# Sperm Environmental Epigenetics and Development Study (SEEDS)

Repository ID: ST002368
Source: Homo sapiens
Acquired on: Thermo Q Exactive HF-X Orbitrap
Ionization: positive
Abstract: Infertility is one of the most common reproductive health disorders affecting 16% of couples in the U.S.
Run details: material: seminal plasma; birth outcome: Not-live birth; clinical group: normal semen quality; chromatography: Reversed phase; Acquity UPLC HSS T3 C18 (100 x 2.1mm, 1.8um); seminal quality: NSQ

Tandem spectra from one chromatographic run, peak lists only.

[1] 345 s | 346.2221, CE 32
<pre>
  346.2249=100%
  125.0931=16%
  110.0717=17%
  85.0284=31%
  84.0811=33%
</pre>

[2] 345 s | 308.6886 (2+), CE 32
<pre>
  480.3136=5%
  479.3122=26%
  461.2989=5%
  434.2926=13%
  433.3052=5%
  308.6888=100%
  304.1525=5%
  300.1858=7%
  299.6839=22%
  156.0768=7%
  110.0714=89%
  93.0445=4%
  84.0806=7%
  83.0602=5%
  72.0807=5%
</pre>

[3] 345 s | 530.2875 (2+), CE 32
<pre>
  829.4771=23%
  587.3447=27%
  488.2839=29%
  389.2141=24%
  360.1411=36%
  275.1716=21%
  243.1421=35%
  231.0977=100%
  226.1193=28%
  203.1029=97%
  147.0766=29%
  140.0706=33%
  129.1024=66%
  110.0714=32%
  101.0709=21%
  86.0964=44%
  84.0806=27%
  84.0445=41%
</pre>

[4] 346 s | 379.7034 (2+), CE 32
<pre>
  393.2081=22%
  392.7109=36%
  367.5417=15%
  367.2030=18%
  366.8701=25%
  302.8014=16%
  258.1520=15%
  217.3562=13%
  215.6550=15%
  149.9601=14%
  131.0875=14%
  129.1026=17%
  110.0715=100%
  88.0390=13%
  84.0807=18%
  84.0446=36%
  81.0701=23%
  70.0657=14%
</pre>

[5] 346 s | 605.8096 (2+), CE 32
<pre>
  597.8045=18%
  597.3029=65%
  596.8143=50%
  545.2960=24%
  540.2842=19%
  460.2848=25%
  209.0929=30%
  201.1253=21%
  176.1192=36%
  136.0758=30%
  133.0618=20%
  129.1022=72%
  110.0716=100%
  101.0710=23%
  88.0390=18%
  86.0962=42%
  84.0808=82%
  84.0447=51%
</pre>

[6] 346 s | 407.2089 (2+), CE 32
<pre>
  539.0986=6%
  403.2277=7%
  401.5549=7%
  381.0854=8%
  372.0752=5%
  310.1862=10%
  277.2891=5%
  264.1805=8%
  247.1513=23%
  246.1482=9%
  187.1083=6%
  110.0718=15%
  88.0395=11%
  86.0961=17%
  85.0847=31%
  84.0808=100%
  84.0442=6%
  72.0808=19%
</pre>

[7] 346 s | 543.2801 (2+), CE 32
<pre>
  647.3436=41%
  647.0073=79%
  646.6728=86%
  641.0081=37%
  234.1083=35%
  231.0974=65%
  215.1384=44%
  203.1022=100%
  147.0765=66%
  140.0708=40%
  130.0499=49%
  129.1021=51%
  110.0715=83%
  102.0549=39%
  101.0711=36%
  86.0965=87%
  84.0808=46%
  84.0445=82%
</pre>

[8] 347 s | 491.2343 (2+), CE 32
<pre>
  659.3403=9%
  607.8227=9%
  491.2358=51%
  482.7483=24%
  476.9177=17%
  462.5729=15%
  462.2419=23%
  398.7057=9%
  136.0767=13%
  129.1027=12%
  112.1125=9%
  110.0714=100%
  86.0964=39%
  84.0810=12%
  84.0442=20%
  74.0606=9%
  72.0808=21%
  70.0654=17%
</pre>

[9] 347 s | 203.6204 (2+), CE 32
<pre>
  270.1815=8%
  253.1541=4%
  189.0001=12%
  180.6180=5%
  130.1423=6%
  129.1388=100%
  126.0553=8%
  116.0707=10%
  112.1122=56%
  91.0545=22%
  84.0810=19%
  70.0655=8%
</pre>

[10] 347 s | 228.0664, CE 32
<pre>
  228.0672=100%
  219.9348=2%
  213.9619=5%
  213.9222=6%
  203.9387=24%
  201.9232=11%
  197.9283=3%
  196.9966=2%
  196.9201=4%
  186.9350=10%
  185.9283=15%
  183.9130=32%
  168.9252=24%
  167.9178=2%
  165.9014=3%
  142.0312=2%
  55.9345=4%
</pre>

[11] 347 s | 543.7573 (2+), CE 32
<pre>
  647.3447=45%
  647.0138=57%
  641.3314=27%
  234.1080=52%
  231.0968=44%
  215.1409=33%
  203.1025=66%
  185.1647=25%
  147.0765=86%
  140.0711=28%
  130.0504=59%
  129.1026=58%
  110.0717=81%
  102.0550=31%
  101.0710=43%
  86.0964=100%
  84.0812=62%
  84.0445=99%
</pre>

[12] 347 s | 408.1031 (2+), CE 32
<pre>
  399.0990=21%
  390.5901=16%
  390.1982=9%
  390.0917=48%
  381.5892=21%
  381.0869=82%
  372.5868=18%
  372.0834=32%
  310.1861=9%
  284.0533=14%
  264.1780=10%
  247.1540=22%
  246.1505=9%
  159.0472=19%
  135.0112=8%
  110.0720=10%
  85.0844=32%
  84.0807=100%
</pre>

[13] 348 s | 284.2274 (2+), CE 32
<pre>
  302.0573=4%
  286.0114=8%
  284.2291=19%
  276.2172=7%
  275.7155=12%
  188.0683=100%
  138.0526=20%
  110.0725=6%
</pre>

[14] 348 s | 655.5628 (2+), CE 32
<pre>
  651.5604=12%
  644.8234=15%
  640.8416=14%
  640.2850=11%
  634.0309=12%
  633.8080=12%
  629.2905=12%
  622.8616=12%
  492.7951=15%
  237.1272=16%
  201.1264=22%
  185.1667=19%
  156.0793=27%
  136.0768=18%
  130.0508=15%
  129.1036=25%
  110.0714=100%
  101.0716=13%
</pre>

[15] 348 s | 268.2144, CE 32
<pre>
  253.8798=48%
  218.1703=38%
  205.0964=73%
  202.1286=41%
  178.0850=48%
  141.0428=32%
  134.0962=70%
  112.1123=100%
  85.0737=31%
  84.9592=33%
  84.0810=62%
  81.0696=40%
  58.0652=38%
</pre>

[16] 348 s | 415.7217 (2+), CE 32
<pre>
  617.3233=35%
  518.2501=28%
  455.2602=18%
  403.2291=62%
  375.2464=16%
  278.8327=15%
  214.1181=24%
  201.1241=17%
  187.1106=16%
  186.1244=100%
  169.1003=16%
  141.1014=20%
  129.1033=16%
  110.0718=44%
  88.0395=21%
  86.0964=24%
  84.0811=25%
  72.0811=56%
</pre>

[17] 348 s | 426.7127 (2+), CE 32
<pre>
  409.3003=40%
  355.2607=33%
  302.7975=30%
  129.1018=70%
  110.0712=100%
  105.8192=23%
  99.5438=23%
  88.0390=52%
  86.0966=49%
  84.0808=43%
  84.0445=40%
  72.0806=44%
  60.2648=28%
</pre>

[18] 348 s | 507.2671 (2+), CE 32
<pre>
  785.4276=9%
  507.2679=90%
  498.7585=8%
  498.2616=11%
  486.2624=8%
  393.2100=7%
  349.2116=9%
  344.1444=11%
  266.1624=17%
  229.1189=22%
  201.1236=100%
  183.1138=7%
  141.1022=7%
  129.1023=20%
  110.0714=62%
  88.0393=8%
  86.0964=37%
  84.0807=11%
</pre>

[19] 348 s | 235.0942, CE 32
<pre>
  235.0951=100%
  220.9844=10%
  204.9858=8%
  195.9324=5%
  190.9759=6%
  189.0435=6%
  74.9504=5%
</pre>

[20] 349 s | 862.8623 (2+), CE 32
<pre>
  1064.4355=4%
  1033.4088=4%
  962.3705=6%
  878.3810=3%
  862.8516=100%
  847.3491=3%
  763.3624=5%
  718.2863=3%
  661.2737=6%
  633.2784=6%
  274.1017=3%
  256.1462=4%
  217.0802=4%
  216.0984=3%
  195.0812=3%
  156.0778=4%
  129.1022=10%
  126.0558=3%
</pre>

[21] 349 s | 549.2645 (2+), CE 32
<pre>
  669.3410=20%
  540.7720=27%
  540.2736=39%
  532.2667=17%
  491.7542=17%
  215.0997=19%
  187.1077=68%
  185.1654=27%
  156.0771=38%
  136.0752=29%
  133.0611=22%
  129.1025=48%
  110.0713=89%
  101.0709=19%
  87.0552=17%
  86.0964=69%
  84.0809=100%
  84.0444=54%
</pre>

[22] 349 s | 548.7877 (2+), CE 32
<pre>
  669.3270=11%
  548.7882=100%
  540.7705=10%
  540.2739=24%
  539.7720=10%
  460.2799=12%
  215.1010=10%
  187.1066=33%
  185.1643=29%
  156.0763=17%
  136.0765=12%
  133.0612=14%
  129.1023=38%
  110.0715=48%
  101.0708=16%
  86.0965=58%
  84.0809=59%
  84.0445=30%
</pre>

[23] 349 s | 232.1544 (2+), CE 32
<pre>
  232.1552=100%
  217.9527=34%
  213.9610=13%
  203.9383=11%
  201.9246=22%
  201.0438=7%
  199.9437=23%
  183.9126=76%
  183.2915=6%
  173.0807=19%
  168.9259=7%
  167.9177=6%
  155.8310=6%
  143.0711=22%
  142.0065=6%
  85.0285=87%
  78.9981=6%
  60.0812=8%
</pre>

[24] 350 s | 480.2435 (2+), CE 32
<pre>
  746.3725=36%
  647.3127=23%
  532.2755=38%
  462.2624=24%
  458.2706=42%
  457.7701=80%
  449.2502=24%
  214.1176=28%
  186.1239=100%
  155.1178=38%
  147.0761=23%
  129.1021=63%
  127.1223=17%
  110.0968=20%
  110.0715=23%
  84.0809=56%
  84.0447=23%
  72.0808=51%
</pre>

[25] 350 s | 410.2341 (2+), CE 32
<pre>
  545.2983=5%
  527.2866=3%
  461.2833=3%
  460.2817=16%
  442.2719=8%
  424.2534=3%
  410.2346=100%
  401.2295=5%
  315.1956=4%
  240.1356=3%
  195.0845=5%
  147.1131=7%
  136.0757=5%
  130.0862=8%
  129.1024=24%
  110.0715=13%
  84.0808=43%
  84.0443=5%
</pre>

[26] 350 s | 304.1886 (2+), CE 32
<pre>
  295.1831=5%
  281.6884=9%
  281.1861=30%
  272.6798=4%
  272.1807=11%
  258.6851=5%
  258.1834=15%
  249.6789=8%
  249.1783=19%
  240.1729=4%
  227.1277=35%
  143.1073=5%
  125.0962=18%
  110.0712=8%
  97.1015=5%
  85.0285=100%
  60.0811=10%
</pre>

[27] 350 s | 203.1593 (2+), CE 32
<pre>
  188.9998=14%
  170.9897=5%
  129.1389=100%
  116.0701=4%
  112.1123=57%
  91.0544=10%
  84.0809=12%
  70.0653=4%
</pre>

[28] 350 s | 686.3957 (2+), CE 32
<pre>
  1018.5266=24%
  922.9573=27%
  922.4578=53%
  921.9803=54%
  681.0112=24%
  644.3268=24%
  643.9941=27%
  615.3188=89%
  614.9804=72%
  335.0986=100%
  261.0599=81%
  215.1404=22%
  187.1443=76%
  185.1655=27%
  147.0771=23%
  129.1024=71%
  110.0712=62%
  101.0710=39%
</pre>

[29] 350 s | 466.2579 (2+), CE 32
<pre>
  701.4205=39%
  459.2927=15%
  360.2249=24%
  261.1557=35%
  243.1354=20%
  231.0977=73%
  215.1392=17%
  203.1028=100%
  185.0925=16%
  168.0656=20%
  147.1129=16%
  140.0709=34%
  129.1024=37%
  102.0551=18%
  86.0966=14%
  84.0445=16%
  74.0601=31%
  72.0809=26%
</pre>

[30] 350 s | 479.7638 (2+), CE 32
<pre>
  746.3618=31%
  532.2784=29%
  462.2596=26%
  458.2747=24%
  457.7690=93%
  449.2594=19%
  214.1188=19%
  201.1243=20%
  187.1078=22%
  186.1239=76%
  155.1189=24%
  129.1026=58%
  110.0716=50%
  88.0395=18%
  86.0965=21%
  84.0809=100%
  84.0448=23%
  72.0808=44%
</pre>

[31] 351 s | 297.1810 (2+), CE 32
<pre>
  300.0638=8%
  299.0618=100%
  288.6780=6%
  288.1750=18%
  283.0303=19%
  281.0515=22%
  279.1702=5%
  265.0191=7%
  84.0809=9%
</pre>

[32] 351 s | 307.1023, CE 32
<pre>
  307.1026=100%
  302.8152=2%
  216.0480=31%
  215.8327=2%
  160.0359=5%
  158.0192=4%
  116.9935=2%
  107.9308=2%
  86.0320=3%
  85.0283=5%
</pre>

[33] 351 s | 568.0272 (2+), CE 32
<pre>
  562.7847=19%
  562.6016=21%
  562.2764=42%
  439.3195=15%
  302.8199=12%
  201.1238=14%
  156.0769=16%
  147.0775=12%
  136.0769=12%
  130.0488=12%
  129.1023=46%
  110.0715=100%
  102.8710=11%
  102.0556=13%
  101.0717=16%
  86.0962=44%
  84.0810=41%
  84.0445=36%
</pre>

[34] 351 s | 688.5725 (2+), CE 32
<pre>
  644.9958=15%
  581.2844=10%
  494.1391=29%
  493.1496=10%
  337.0973=9%
  336.0983=81%
  335.0964=93%
  279.0703=10%
  263.0600=15%
  262.0638=71%
  261.0614=100%
  219.0154=11%
  174.9721=10%
  159.0498=15%
  156.0778=11%
  129.1030=29%
  110.0717=39%
  101.0716=13%
</pre>

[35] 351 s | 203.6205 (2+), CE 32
<pre>
  189.0010=10%
  130.1417=5%
  129.1389=100%
  126.0549=7%
  116.0713=6%
  112.1123=58%
  91.0544=12%
  84.0810=14%
  70.0655=6%
</pre>

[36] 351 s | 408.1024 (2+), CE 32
<pre>
  399.0984=33%
  390.5897=17%
  390.1983=12%
  390.0925=53%
  381.5868=38%
  381.0860=100%
  372.5813=22%
  372.0824=47%
  363.0811=14%
  293.0595=12%
  284.0588=22%
  247.1493=13%
  209.1372=10%
  159.0484=13%
  110.0716=44%
  86.0965=31%
  85.0843=26%
  84.0809=100%
</pre>

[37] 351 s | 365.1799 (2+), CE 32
<pre>
  502.2069=6%
  501.2061=33%
  484.1781=10%
  473.2098=6%
  456.1819=4%
  387.1623=11%
  386.1764=7%
  365.1794=4%
  342.6773=4%
  342.1787=7%
  299.6341=12%
  291.1206=9%
  272.1363=4%
  229.1548=23%
  112.0864=4%
  70.0653=100%
  70.0289=16%
</pre>

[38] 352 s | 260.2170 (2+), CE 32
<pre>
  462.3787=8%
  391.2943=25%
  260.2201=100%
  252.2055=27%
  251.7039=97%
  251.2015=6%
  242.6986=11%
  227.9369=10%
  221.6764=6%
  214.1716=10%
  213.9605=8%
  203.9403=7%
  183.9126=12%
  112.1122=32%
  98.0971=6%
  85.0289=6%
  84.0808=29%
  58.0654=26%
</pre>

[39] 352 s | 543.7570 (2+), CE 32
<pre>
  754.3354=11%
  337.1490=11%
  234.1082=57%
  217.0802=19%
  209.1395=12%
  201.1241=8%
  199.0710=11%
  164.1170=9%
  147.0768=70%
  136.0773=9%
  130.0500=53%
  129.1022=36%
  110.0715=100%
  102.0546=9%
  101.0710=22%
  86.0966=38%
  84.0807=37%
  84.0446=52%
</pre>

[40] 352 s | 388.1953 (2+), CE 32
<pre>
  680.0109=16%
  490.2878=20%
  449.5771=17%
  365.1960=16%
  364.6767=22%
  302.7859=27%
  247.3379=18%
  175.0706=27%
  131.0816=18%
  130.0500=19%
  129.1028=100%
  129.0676=21%
  120.0808=38%
  110.0710=61%
  86.0962=62%
  84.0806=50%
  84.0441=30%
  67.5532=13%
</pre>

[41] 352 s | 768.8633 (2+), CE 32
<pre>
  1300.5851=6%
  1185.5278=4%
  1072.4827=5%
  957.4435=8%
  842.4196=9%
  768.8576=100%
  759.8552=10%
  705.3241=4%
  704.8154=5%
  590.3421=8%
  352.1596=8%
  334.1510=8%
  253.0936=7%
  237.1350=19%
  209.1391=30%
  164.1186=13%
  129.1021=7%
  110.0715=64%
</pre>

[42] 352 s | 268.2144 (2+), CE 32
<pre>
  302.7880=74%
  259.7016=100%
  250.1073=40%
  209.6556=44%
  157.5903=31%
  156.1450=39%
  136.0613=38%
  112.1122=91%
  99.0807=43%
  84.0805=51%
  58.0654=63%
</pre>

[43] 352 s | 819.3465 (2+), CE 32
<pre>
  962.3597=7%
  933.7587=5%
  819.3394=100%
  813.6708=5%
  767.4080=4%
  743.6102=4%
  699.3113=6%
  676.3225=7%
  661.2701=6%
  242.1510=6%
  215.5968=5%
  204.0892=6%
  187.0719=7%
  178.3366=4%
  147.0767=7%
  138.0544=7%
  130.0495=8%
  129.1028=15%
</pre>

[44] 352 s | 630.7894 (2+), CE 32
<pre>
  896.9177=28%
  896.4479=28%
  852.9399=13%
  614.3092=18%
  354.1744=13%
  337.1588=17%
  235.1201=21%
  216.0991=20%
  198.0866=16%
  157.0973=22%
  147.0766=17%
  136.0766=15%
  130.0495=21%
  129.1024=71%
  120.0814=14%
  110.0717=100%
  106.0510=14%
  101.0711=38%
</pre>

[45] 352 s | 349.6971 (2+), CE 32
<pre>
  610.6817=9%
  389.2220=47%
  361.2252=11%
  292.1713=10%
  279.0742=12%
  262.0624=10%
  261.0618=86%
  243.6397=23%
  219.0145=11%
  213.1248=20%
  195.1153=20%
  181.1159=19%
  174.9729=29%
  132.5919=17%
  129.1029=11%
  110.0712=25%
  84.0816=14%
  70.0653=100%
</pre>

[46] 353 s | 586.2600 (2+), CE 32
<pre>
  943.4071=8%
  714.3322=9%
  586.2614=100%
  578.2556=5%
  577.7476=7%
  577.2692=12%
  472.7040=5%
  472.2047=12%
  462.2464=12%
  357.6692=6%
  253.0925=8%
  229.1186=6%
  201.1236=46%
  175.1189=12%
  156.1022=6%
  141.1022=5%
  110.0715=20%
  86.0965=13%
</pre>

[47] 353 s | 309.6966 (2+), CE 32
<pre>
  481.3266=15%
  463.3189=4%
  436.3066=9%
  334.2379=10%
  309.6968=100%
  301.1930=5%
  300.6910=13%
  287.1888=7%
  286.6958=5%
  278.6817=5%
  278.1809=15%
  264.1827=9%
  256.1856=9%
  255.1790=4%
  156.0769=6%
  130.0864=3%
  110.0715=52%
  84.0809=18%
</pre>

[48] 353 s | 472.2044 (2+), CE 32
<pre>
  577.2737=26%
  472.2050=100%
  464.1920=10%
  463.6932=28%
  463.2014=9%
  462.2465=24%
  420.1755=14%
  415.1825=10%
  358.1711=12%
  357.6697=43%
  253.0932=15%
  175.1192=27%
  158.0928=10%
  130.0655=10%
  110.0715=76%
  88.0395=9%
  87.0554=9%
  70.0653=9%
</pre>

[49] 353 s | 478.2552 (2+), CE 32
<pre>
  478.2557=100%
  460.2447=80%
  414.2388=19%
  156.0774=12%
  110.0717=25%
</pre>

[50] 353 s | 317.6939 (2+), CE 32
<pre>
  442.2661=9%
  424.2625=10%
  317.6937=72%
  315.1961=18%
  309.1866=18%
  308.6902=59%
  300.1872=13%
  299.6841=36%
  297.1844=10%
  284.1711=31%
  266.1624=21%
  185.0978=9%
  156.0770=22%
  147.1139=8%
  130.0872=14%
  129.1029=17%
  110.0715=100%
  84.0808=44%
</pre>

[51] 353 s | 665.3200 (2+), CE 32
<pre>
  979.4279=7%
  665.3243=100%
  656.8168=47%
  656.3147=83%
  647.8063=7%
  583.2919=6%
  582.7872=13%
  490.7181=8%
  490.2115=20%
  442.2682=16%
  276.1558=12%
  244.0927=6%
  195.0871=10%
  138.0553=9%
  133.0612=17%
  129.1024=32%
  126.0550=6%
  110.0716=35%
</pre>

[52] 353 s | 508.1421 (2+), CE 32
<pre>
  994.2863=11%
  993.2979=24%
  678.8686=2%
  508.1404=100%
  201.1244=3%
  136.0758=7%
  129.1027=6%
  110.0715=16%
  109.8335=2%
  101.0705=2%
  86.0962=6%
  84.0806=4%
  84.0443=6%
  72.0809=3%
</pre>

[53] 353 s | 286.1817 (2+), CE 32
<pre>
  369.2604=5%
  286.1794=4%
  256.1786=5%
  239.1500=6%
  189.0715=39%
  188.0686=20%
  171.1124=9%
  143.1181=33%
  139.0556=4%
  138.0521=8%
  116.0707=100%
  86.0964=14%
  70.0652=15%
</pre>

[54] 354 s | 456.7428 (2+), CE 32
<pre>
  684.3677=23%
  565.3175=5%
  456.7439=31%
  437.2142=7%
  385.2192=6%
  342.6886=10%
  266.1608=11%
  248.1584=10%
  229.1188=11%
  202.1271=8%
  201.1236=100%
  183.1135=8%
  156.1021=6%
  141.1027=8%
  129.1025=13%
  110.0715=52%
  86.0965=34%
  84.0807=6%
</pre>

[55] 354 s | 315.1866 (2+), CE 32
<pre>
  302.7701=15%
  301.0599=100%
  293.1918=44%
  283.0532=19%
  270.6907=28%
  270.1870=67%
  110.0717=24%
  51.8595=10%
</pre>

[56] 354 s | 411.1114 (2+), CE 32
<pre>
  800.2176=17%
  799.2335=41%
  469.0786=11%
  411.1112=100%
  401.7216=16%
  302.7883=14%
  276.1636=13%
  137.0802=13%
  136.7351=10%
  136.0767=22%
  129.1033=23%
  110.0716=34%
  102.0550=14%
  86.0965=15%
  84.0810=43%
  84.0445=21%
</pre>

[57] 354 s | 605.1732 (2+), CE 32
<pre>
  1188.3300=10%
  1187.3531=16%
  640.3370=3%
  605.1818=100%
  596.3188=5%
  595.8208=6%
  591.3277=4%
  590.8238=7%
  583.7307=3%
  406.2993=5%
  354.6343=4%
  240.1340=4%
  129.1025=30%
  110.0717=12%
  102.0551=3%
  86.0963=8%
  84.0809=14%
  84.0445=6%
</pre>

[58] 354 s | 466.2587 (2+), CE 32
<pre>
  599.7963=19%
  541.6985=15%
  373.3560=15%
  241.1561=15%
  223.1413=66%
  213.1599=30%
  203.1020=23%
  130.0484=15%
  129.1016=66%
  110.0715=100%
  110.0553=16%
  101.0712=20%
  86.0962=47%
  84.0810=62%
  84.0442=60%
  74.0600=23%
  70.0724=18%
  70.0656=85%
</pre>

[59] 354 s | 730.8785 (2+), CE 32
<pre>
  892.4534=4%
  867.5162=2%
  782.4246=2%
  730.8820=100%
  721.8754=3%
  678.8582=3%
  678.3575=6%
  664.8608=2%
  664.3577=3%
  605.3202=3%
  604.8228=6%
  590.8253=2%
  566.2451=2%
  253.1182=3%
  240.1339=3%
  222.1236=2%
  129.1023=16%
  120.0808=15%
</pre>

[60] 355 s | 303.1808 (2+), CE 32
<pre>
  386.2683=4%
  303.1808=100%
  294.6744=3%
  294.1752=11%
  280.6792=24%
  280.1778=76%
  271.6719=12%
  271.1721=25%
  262.1679=3%
  257.6758=7%
  257.1755=26%
  248.6700=13%
  248.1703=35%
  239.6643=3%
  239.1652=7%
  110.0713=22%
</pre>
